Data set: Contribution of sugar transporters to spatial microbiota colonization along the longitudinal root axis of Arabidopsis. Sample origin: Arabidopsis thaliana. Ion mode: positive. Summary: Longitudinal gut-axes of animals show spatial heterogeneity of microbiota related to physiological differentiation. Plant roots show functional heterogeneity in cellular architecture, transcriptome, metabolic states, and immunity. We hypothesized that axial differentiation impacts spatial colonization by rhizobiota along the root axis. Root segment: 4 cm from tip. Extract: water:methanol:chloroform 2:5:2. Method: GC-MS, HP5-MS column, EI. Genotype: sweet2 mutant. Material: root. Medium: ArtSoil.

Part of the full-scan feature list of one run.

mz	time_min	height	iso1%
415.0	15.13	4.5e3	43
505.1	15.13	3.4e3	36
326.9	15.13	2.7e3	25
343.0	15.13	2.2e3	32
460.9	15.13	2.1e3	-
325.0	15.13	2.0e3	-
398.9	15.13	1.1e3	-
217.1	15.17	6.2e3	-
361.1	15.17	2.1e3	32
218.0	15.17	1.9e3	-
204.0	15.17	1.9e3	-
219.0	15.17	1.3e3	-
243.1	15.21	1.3e3	-
83.0	15.26	1.3e3	-
85.1	15.27	4.5e3	-
113.0	15.27	1.7e3	-
84.0	15.27	1.5e3	-
71.1	15.27	6.3e3	-
99.1	15.27	2.3e3	-
141.1	15.27	1.2e3	-
292.0	15.32	1.2e3	-
333.1	15.32	1.2e3	-
169.0	15.33	1.2e3	-
129.0	15.33	3.1e3	-
189.0	15.33	2.8e3	-
305.1	15.33	1.8e3	35
231.0	15.33	1.5e3	-
319.1	15.33	1.5e3	-
243.0	15.33	1.4e3	-
115.0	15.33	1.3e3	-
203.0	15.33	1.2e3	-
361.1	15.34	2.2e3	-
113.0	15.34	1.8e3	-
143.0	15.34	1.5e3	-
157.0	15.34	1.2e3	-
291.1	15.39	1.3e3	-
237.1	15.44	5.4e3	23
161.0	15.44	2.8e3	-
348.2	15.44	2.5e3	32
423.2	15.44	1.8e3	40
263.1	15.44	1.7e3	-
203.1	15.44	1.7e3	-
218.1	15.44	1.7e3	-
235.0	15.44	1.6e3	28
382.2	15.44	1.6e3	34
193.0	15.44	1.2e3	-
175.1	15.44	3.0e3	-
333.1	15.44	2.8e3	32
277.1	15.44	1.7e3	31
173.0	15.44	1.4e3	-
119.0	15.44	1.8e3	-
279.0	15.44	1.5e3	-
211.0	15.46	7.7e3	15
243.0	15.46	4.8e3	19
340.0	15.46	3.7e3	35
201.1	15.47	2.6e3	-
411.1	15.50	3.1e3	42
480.1	15.50	1.5e3	38
101.0	15.52	2.3e3	-
116.0	15.53	5.0e3	-
161.1	15.53	2.9e3	20
160.0	15.54	2.4e3	-
129.0	15.54	3.4e3	-
229.1	15.54	2.5e3	-
102.0	15.54	1.4e3	-
245.0	15.55	1.6e3	-
220.0	15.55	1.2e3	-
103.0	15.55	8.0e3	-
307.1	15.55	4.8e3	27
191.0	15.55	3.9e3	-
204.1	15.55	3.7e3	-
433.1	15.55	3.4e3	42
331.1	15.55	2.2e3	-
143.0	15.55	2.0e3	-
333.1	15.55	1.0e4	35
189.0	15.55	5.0e3	-
277.1	15.55	4.2e3	-
359.1	15.55	4.2e3	35
435.2	15.55	2.8e3	33
157.0	15.55	2.5e3	-
278.1	15.55	1.4e3	-
190.0	15.55	1.4e3	-
345.1	15.55	1.4e3	-
104.0	15.55	1.3e3	-
291.0	15.56	1.4e3	-
221.0	15.58	6.5e3	19
270.2	15.58	3.6e3	-
281.0	15.58	3.0e3	-
295.1	15.58	2.4e3	32
369.1	15.58	1.1e3	-
246.0	15.61	1.2e3	-
141.0	15.63	1.9e3	-
96.1	15.63	4.3e3	-
107.0	15.63	4.2e3	-
123.1	15.63	3.6e3	-
80.0	15.63	1.9e3	-
124.0	15.63	1.2e3	-
107.9	15.63	1.2e3	-
99.0	15.63	9.4e3	-
89.0	15.63	9.1e3	-
109.1	15.63	8.9e3	-
85.1	15.63	8.4e3	-
188.1	15.63	7.7e3	-
70.1	15.63	7.7e3	-
173.1	15.63	7.5e3	-
112.1	15.63	7.1e3	-
213.1	15.63	6.6e3	21
93.1	15.63	6.2e3	-
135.1	15.63	5.5e3	16
157.0	15.63	5.0e3	-
101.0	15.63	4.9e3	-
115.0	15.63	4.5e3	-
125.1	15.63	4.1e3	-
82.1	15.63	4.0e3	-
311.2	15.63	3.6e3	-
87.0	15.63	3.6e3	-
182.1	15.63	3.1e3	-
209.1	15.63	2.9e3	-
155.0	15.63	2.8e3	-
153.1	15.63	2.6e3	-
189.1	15.63	2.4e3	-
100.0	15.63	2.4e3	-
88.0	15.63	2.1e3	-
168.1	15.63	2.1e3	-
163.0	15.63	2.0e3	-
196.1	15.63	1.7e3	-
151.0	15.63	1.3e3	-
142.0	15.63	1.3e3	-
94.0	15.63	1.2e3	-
238.1	15.63	1.2e3	-
92.0	15.63	1.2e3	-
299.2	15.64	9.1e3	28
227.1	15.64	7.8e3	23
215.1	15.64	7.0e3	-
241.1	15.64	6.3e3	22
283.2	15.64	5.8e3	30
199.1	15.64	5.7e3	23
327.2	15.64	4.7e3	-
121.1	15.64	4.6e3	17
68.1	15.64	4.4e3	-
154.1	15.64	4.0e3	-
255.1	15.64	3.8e3	-
91.0	15.64	3.6e3	-
216.1	15.64	3.3e3	-
86.0	15.64	3.1e3	-
113.0	15.64	2.7e3	-
139.1	15.64	2.6e3	-
110.0	15.64	2.4e3	-
140.0	15.64	2.3e3	-
90.0	15.64	2.1e3	-
167.1	15.64	2.1e3	-
175.0	15.64	1.8e3	-
219.1	15.64	1.7e3	-
102.0	15.64	1.6e3	-
256.1	15.64	1.5e3	-
158.0	15.64	1.4e3	-
297.1	15.64	1.3e3	-
181.0	15.64	1.3e3	-
195.1	15.64	4.5e3	-
174.0	15.64	4.3e3	-
361.1	15.64	1.4e3	-
210.1	15.64	1.3e3	-
169.0	15.64	1.5e3	-
205.0	15.70	2.0e3	-
319.1	15.70	2.0e3	-
282.1	15.70	1.3e3	-
333.1	15.71	2.7e3	-
305.1	15.71	2.6e3	30
292.1	15.71	2.2e3	-
201.1	15.73	3.1e3	-
234.0	15.74	3.0e3	23
264.0	15.74	1.8e3	-
206.0	15.74	1.6e3	-
204.1	15.74	3.9e3	-
253.0	15.75	1.4e3	-
143.9	15.79	1.2e3	-
156.1	15.88	3.2e3	-
354.1	15.88	2.4e3	36
155.0	15.88	1.8e3	-
128.0	15.88	1.5e3	-
333.0	15.92	1.9e3	29
259.1	15.93	5.9e3	-
190.0	15.94	1.3e3	-
189.0	15.94	3.5e3	-
437.1	15.95	1.3e3	-
100.0	15.95	2.4e3	-
183.9	15.99	1.3e3	-
213.0	15.99	1.5e3	-
186.0	16.00	2.5e3	-
232.0	16.00	1.4e3	-
129.0	16.00	5.4e3	-
130.0	16.00	2.6e3	-
227.0	16.00	2.5e3	-
158.0	16.00	1.6e3	-
84.0	16.00	1.5e3	-
88.9	16.00	1.4e3	-
130.1	16.00	2.6e3	-
202.0	16.00	1.8e3	-
257.1	16.00	1.7e3	-
233.0	16.00	1.4e3	-
